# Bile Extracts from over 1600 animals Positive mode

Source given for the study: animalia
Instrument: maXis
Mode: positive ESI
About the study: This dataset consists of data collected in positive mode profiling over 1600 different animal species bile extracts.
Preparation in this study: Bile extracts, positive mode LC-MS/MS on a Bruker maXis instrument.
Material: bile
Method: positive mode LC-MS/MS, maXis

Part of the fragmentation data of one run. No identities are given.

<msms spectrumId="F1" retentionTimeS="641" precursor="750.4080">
<MZ>158.9682 226.9518 616.5643 617.5668 693.3410 709.2357 709.3839 710.3899 711.2678 711.3777 712.3810 713.3880 750.4152</MZ>
<I>0.04 0.09 0.12 0.04 0.04 0.04 1.00 0.48 0.07 0.52 0.22 0.05 0.05</I>
</msms>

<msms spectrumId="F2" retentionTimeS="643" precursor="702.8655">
<MZ>158.9655 184.0732 226.9090 226.9523 294.9369 362.9225</MZ>
<I>0.30 0.22 0.07 1.00 0.07 0.09</I>
</msms>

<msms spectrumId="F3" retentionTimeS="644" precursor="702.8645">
<MZ>158.9654 184.0725 226.9520 227.9521 294.9337 362.9067</MZ>
<I>0.31 0.19 1.00 0.06 0.07 0.06</I>
</msms>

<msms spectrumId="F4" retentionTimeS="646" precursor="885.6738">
<MZ>135.0014 158.9643 162.0331 172.0426 176.0759 200.9540 207.8853 216.9194 226.9220 226.9533 243.9419 244.9771 270.9239 270.9784 271.9856 272.7357 281.0035 294.9455 298.9444 338.9407 339.9635 349.2045 352.8800 362.9153 406.9439 430.8927 437.1744 455.0147 474.9379 498.9037 616.5439 882.7167 885.6677</MZ>
<I>0.05 0.22 0.05 0.04 0.04 0.05 0.04 0.10 0.14 0.52 0.08 0.04 0.07 0.33 0.04 0.04 0.04 0.05 0.05 0.04 0.04 0.04 0.04 0.10 0.04 0.05 0.04 0.04 0.09 0.04 0.04 0.04 1.00</I>
</msms>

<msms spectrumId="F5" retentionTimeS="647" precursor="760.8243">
<MZ>134.9904 158.9670 176.0395 184.0743 200.9494 202.0223 216.9212 218.9177 226.9507 227.9601 243.9413 268.9650 270.9670 270.9916 284.9105 285.9300 294.9389 336.9257 344.2025 352.8423 352.9000 354.8935 362.9239 412.9748 420.8862 422.8925 430.8631</MZ>
<I>0.09 0.22 0.04 0.14 0.22 0.05 0.50 0.12 1.00 0.05 0.05 0.05 0.07 0.04 0.05 0.05 0.06 0.08 0.04 0.07 0.14 0.11 0.12 0.05 0.06 0.07 0.06</I>
</msms>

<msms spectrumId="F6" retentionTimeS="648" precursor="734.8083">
<MZ>109.0669 135.0092 158.9703 174.8941 184.0765 200.9585 216.9182 222.9665 226.8959 226.9515 227.9535 270.9770 324.8744 327.2174 328.9716 362.9252 430.8976 430.9274 597.0169 668.5868 668.6364 669.6163</MZ>
<I>0.06 0.05 0.14 0.05 0.05 0.10 0.08 0.04 0.05 1.00 0.05 0.10 0.07 0.06 0.04 0.09 0.06 0.06 0.04 0.14 0.05 0.04</I>
</msms>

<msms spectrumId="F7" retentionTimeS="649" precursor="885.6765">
<MZ>134.0283 134.9962 158.9649 216.9195 226.9532 269.9961 270.9755 285.0050 286.0416 336.9119 338.9450 340.0141 342.0681 352.8994 354.9776 406.9132 406.9503 420.8817 430.9088 437.1938 474.9376 476.8820 498.9065 544.9698 885.6739</MZ>
<I>0.04 0.03 0.09 0.03 0.36 0.03 0.16 0.05 0.03 0.03 0.04 0.03 0.03 0.03 0.03 0.03 0.03 0.03 0.05 0.03 0.04 0.03 0.04 0.03 1.00</I>
</msms>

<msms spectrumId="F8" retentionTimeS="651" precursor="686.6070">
<MZ>135.0026 158.9670 200.9540 216.9255 219.9712 226.9454 264.9022 270.9746 336.9188 616.5046 616.5657 617.5513 618.5600 683.4365 686.6064</MZ>
<I>0.04 0.08 0.05 0.04 0.04 0.13 0.04 0.06 0.04 0.07 0.07 0.04 0.04 0.04 1.00</I>
</msms>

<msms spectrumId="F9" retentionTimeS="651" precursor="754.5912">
<MZ>158.9535 174.9490 216.9302 218.8997 226.9311 226.9532 243.9497 336.9113 495.2825 616.5197 616.5739 622.2194 686.5263 686.6093 687.6057 688.6021 689.6023 695.3278 708.5776 709.3721 710.3906 711.3796 712.3398 752.4576</MZ>
<I>0.05 0.04 0.07 0.05 0.07 0.23 0.05 0.06 0.04 0.06 0.06 0.04 0.17 1.00 0.31 0.14 0.04 0.04 0.04 0.05 0.15 0.18 0.06 0.04</I>
</msms>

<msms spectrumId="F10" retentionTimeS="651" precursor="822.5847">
<MZ>134.9869 142.9091 158.9634 200.9301 226.9561 243.9487 328.2278 336.9286 412.0428 480.9276 494.2602 560.5070 686.4650 686.6025 687.5245 687.6111 688.6244 689.6292</MZ>
<I>0.05 0.06 0.16 0.10 0.32 0.10 0.05 0.06 0.05 0.06 0.05 0.07 0.11 1.00 0.08 0.78 0.16 0.06</I>
</msms>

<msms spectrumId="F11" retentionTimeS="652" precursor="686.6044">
<MZ>158.9672 170.0252 187.0926 205.0787 226.9535 326.9011 494.2836 616.5798 619.5319 668.5453 686.6072</MZ>
<I>0.03 0.03 0.02 0.02 0.08 0.02 0.05 0.03 0.06 0.02 1.00</I>
</msms>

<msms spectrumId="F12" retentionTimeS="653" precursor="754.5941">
<MZ>226.9480 686.6082 687.6096 688.6103 689.6260 708.5871 710.3660 711.3630</MZ>
<I>0.08 1.00 0.59 0.13 0.04 0.04 0.06 0.09</I>
</msms>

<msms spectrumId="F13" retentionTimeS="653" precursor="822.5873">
<MZ>158.9640 226.9332 226.9530 686.4285 686.4613 686.6113 687.6143 688.6210 689.6265</MZ>
<I>0.04 0.06 0.10 0.06 0.06 1.00 0.39 0.09 0.05</I>
</msms>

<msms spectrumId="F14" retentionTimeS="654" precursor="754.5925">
<MZ>686.4808 686.6027 687.6057 688.6042 708.5931 711.3683</MZ>
<I>0.07 1.00 0.40 0.13 0.05 0.06</I>
</msms>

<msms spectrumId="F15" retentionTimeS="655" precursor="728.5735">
<MZ>226.9533 542.4947 660.4330 660.5852 661.5979 662.5997 666.5034 682.5922 685.4027 685.4444 686.4222</MZ>
<I>0.05 0.05 0.06 1.00 0.50 0.10 0.05 0.05 0.09 0.13 0.04</I>
</msms>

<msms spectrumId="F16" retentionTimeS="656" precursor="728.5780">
<MZ>542.4913 660.5894 661.5915 662.5959 685.4420</MZ>
<I>0.05 1.00 0.43 0.12 0.08</I>
</msms>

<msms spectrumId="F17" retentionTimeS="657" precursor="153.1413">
<MZ>96.0842 98.0843 111.0906 123.0855 125.1073 153.1393</MZ>
<I>0.12 0.05 0.07 0.04 0.05 1.00</I>
</msms>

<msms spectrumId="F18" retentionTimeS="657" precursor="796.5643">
<MZ>660.5922 661.5879 662.6005</MZ>
<I>1.00 0.31 0.14</I>
</msms>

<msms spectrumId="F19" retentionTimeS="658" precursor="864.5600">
<MZ>158.9668 159.9718 226.9519 227.9501 660.5862 661.5849 661.6201</MZ>
<I>1.00 0.05 0.63 0.05 0.20 0.07 0.07</I>
</msms>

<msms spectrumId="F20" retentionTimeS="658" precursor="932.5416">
<MZ>158.9633 226.9516 294.9419 660.5845</MZ>
<I>0.31 1.00 0.08 0.12</I>
</msms>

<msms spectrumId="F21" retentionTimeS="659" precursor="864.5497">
<MZ>158.9666 226.9196 226.9530 542.4820 660.5772 661.5858 662.6037</MZ>
<I>0.76 0.12 1.00 0.05 0.23 0.14 0.05</I>
</msms>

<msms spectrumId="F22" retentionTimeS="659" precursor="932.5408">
<MZ>158.9646 226.9516 294.9347 660.5784 661.5845</MZ>
<I>0.30 1.00 0.11 0.12 0.05</I>
</msms>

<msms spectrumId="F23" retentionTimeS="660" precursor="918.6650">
<MZ>158.9648 200.9566 216.8994 216.9222 217.9214 226.9282 226.9538 243.9438 362.9203 430.9297 473.9377 494.2789 495.3089 498.9102 511.1761 661.5391 689.6364 850.5980 850.6752 851.5970 851.6799 852.6700 853.6619</MZ>
<I>0.09 0.14 0.06 0.07 0.05 0.08 0.27 0.15 0.06 0.10 0.05 0.05 0.08 0.10 0.05 0.06 0.07 0.21 1.00 0.08 0.45 0.13 0.08</I>
</msms>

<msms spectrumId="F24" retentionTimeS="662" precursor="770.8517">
<MZ>158.9688 226.9519 294.9372 362.9253 430.9172 705.5796</MZ>
<I>0.15 1.00 0.11 0.15 0.05 0.04</I>
</msms>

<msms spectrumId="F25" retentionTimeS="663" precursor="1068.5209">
<MZ>158.9625 226.9487 294.9368 362.9254 392.9267 408.9560 430.9148 660.5660</MZ>
<I>0.09 1.00 0.14 0.23 0.04 0.04 0.05 0.04</I>
</msms>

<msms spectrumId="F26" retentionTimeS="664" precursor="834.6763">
<MZ>135.0074 158.9662 226.9510 294.9440 362.9099 430.9067 472.2656 494.2874 652.5974 776.5833 834.6767</MZ>
<I>0.04 0.09 1.00 0.05 0.10 0.16 0.05 0.09 0.07 0.04 0.21</I>
</msms>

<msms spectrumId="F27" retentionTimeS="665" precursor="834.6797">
<MZ>142.9376 158.9668 226.9494 227.9597 294.9323 362.9228 430.9091 494.2847 497.3055 630.2629 652.5062 652.5887 653.5857 776.5745 834.6733</MZ>
<I>0.04 0.13 1.00 0.06 0.10 0.19 0.16 0.17 0.05 0.04 0.05 0.05 0.05 0.07 0.33</I>
</msms>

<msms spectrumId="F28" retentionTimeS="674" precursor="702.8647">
<MZ>158.9650 184.0758 226.9526 227.9541 294.9383 362.9298</MZ>
<I>0.23 0.13 1.00 0.06 0.05 0.07</I>
</msms>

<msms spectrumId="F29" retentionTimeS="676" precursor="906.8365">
<MZ>158.9657 226.8958 226.9523 227.9590 294.9419 362.9291 363.9257 430.9190 498.8940 566.8950</MZ>
<I>0.11 0.04 1.00 0.06 0.07 0.32 0.04 0.24 0.06 0.05</I>
</msms>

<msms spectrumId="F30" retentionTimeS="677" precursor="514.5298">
<MZ>158.9617 175.0258 176.0316 176.0661 226.9496 243.9373 252.9638 256.2665 283.2462 283.2670 512.2905 512.5164 514.5311</MZ>
<I>0.12 0.04 0.06 0.13 0.11 0.06 0.04 0.09 0.07 0.05 0.04 0.03 1.00</I>
</msms>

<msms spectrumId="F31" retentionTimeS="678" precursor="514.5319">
<MZ>107.9672 134.0073 158.9657 175.0244 176.0688 177.1706 226.9515 243.9496 256.2611 283.2534 283.2745 310.8382 316.3016 514.5309</MZ>
<I>0.05 0.03 0.20 0.04 0.12 0.03 0.05 0.03 0.04 0.08 0.06 0.03 0.04 1.00</I>
</msms>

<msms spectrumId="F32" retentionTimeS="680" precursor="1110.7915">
<MZ>158.9599 226.9504 270.9740 294.9377 362.8619 362.9208 363.9138 430.8287 430.9095 431.8464 431.9091 438.1878 474.9240 498.7891 498.9007 566.8164 566.8727 634.8189 634.8766 702.8576 703.8311 770.7635 770.8658</MZ>
<I>0.12 1.00 0.05 0.08 0.07 0.57 0.05 0.06 0.73 0.05 0.07 0.05 0.08 0.04 0.27 0.09 0.21 0.06 0.22 0.07 0.04 0.04 0.08</I>
</msms>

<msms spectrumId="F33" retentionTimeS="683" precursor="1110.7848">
<MZ>135.0081 158.9663 200.9468 226.9506 270.9682 271.9823 294.9232 294.9471 362.9266 363.9215 390.8695 430.9070 431.9101 461.1866 494.2933 498.9054 499.8671 500.9154 566.8472 566.8967 567.8214 630.2579 634.8678 702.8015 702.8789 770.8383 838.8625 1107.2181</MZ>
<I>0.06 0.22 0.07 1.00 0.05 0.05 0.12 0.10 0.53 0.06 0.05 0.82 0.09 0.05 0.08 0.33 0.06 0.06 0.15 0.38 0.05 0.07 0.22 0.06 0.05 0.12 0.07 0.08</I>
</msms>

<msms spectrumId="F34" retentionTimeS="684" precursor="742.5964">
<MZ>135.0091 158.9668 162.0487 167.0054 200.9544 226.9541 243.9455 270.9570 270.9883 336.9297 362.9052 674.6068 675.5064 675.6149 676.6122 677.6199</MZ>
<I>0.07 0.07 0.05 0.04 0.34 0.19 0.06 0.13 0.10 0.10 0.06 1.00 0.06 0.40 0.16 0.05</I>
</msms>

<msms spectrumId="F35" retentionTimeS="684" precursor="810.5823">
<MZ>135.0072 146.9872 158.9460 158.9653 184.0723 200.9523 226.9504 265.9625 269.9759 270.9771 336.9260 605.5510 606.5573 627.5400 671.6083 674.6127 675.6177 676.6168 810.5869</MZ>
<I>0.05 0.07 0.04 0.06 0.10 0.12 0.14 0.04 0.05 0.10 0.10 0.05 0.06 0.06 0.04 1.00 0.36 0.15 0.05</I>
</msms>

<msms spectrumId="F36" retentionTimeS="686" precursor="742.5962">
<MZ>200.9515 226.9569 270.9818 671.6213 672.6042 674.5035 674.6077 675.6027 676.6025</MZ>
<I>0.11 0.04 0.04 0.07 0.06 0.11 1.00 0.49 0.12</I>
</msms>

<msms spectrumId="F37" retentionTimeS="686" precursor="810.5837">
<MZ>146.9844 184.0790 200.9512 226.9529 270.9798 670.6192 671.6080 674.6027 675.5009 675.6120 676.6172</MZ>
<I>0.06 0.06 0.07 0.07 0.04 0.07 0.08 1.00 0.05 0.42 0.13</I>
</msms>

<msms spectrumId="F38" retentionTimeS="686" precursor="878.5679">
<MZ>158.9170 158.9651 200.9493 226.9516 228.9475 270.9823 336.9273 670.6099 674.5456 674.5989 675.6098 810.6373</MZ>
<I>0.07 1.00 0.09 0.78 0.07 0.08 0.08 0.04 0.10 0.21 0.15 0.05</I>
</msms>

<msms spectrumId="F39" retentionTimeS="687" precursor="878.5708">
<MZ>146.9824 158.9653 159.9671 226.9504 674.5240 674.5957 674.6224 675.6124 810.6115</MZ>
<I>0.05 1.00 0.04 0.84 0.05 0.11 0.13 0.10 0.05</I>
</msms>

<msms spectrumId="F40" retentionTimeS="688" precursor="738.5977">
<MZ>226.9532 670.4530 670.6096 671.6127 672.6217 674.6103</MZ>
<I>0.07 0.04 1.00 0.51 0.12 0.52</I>
</msms>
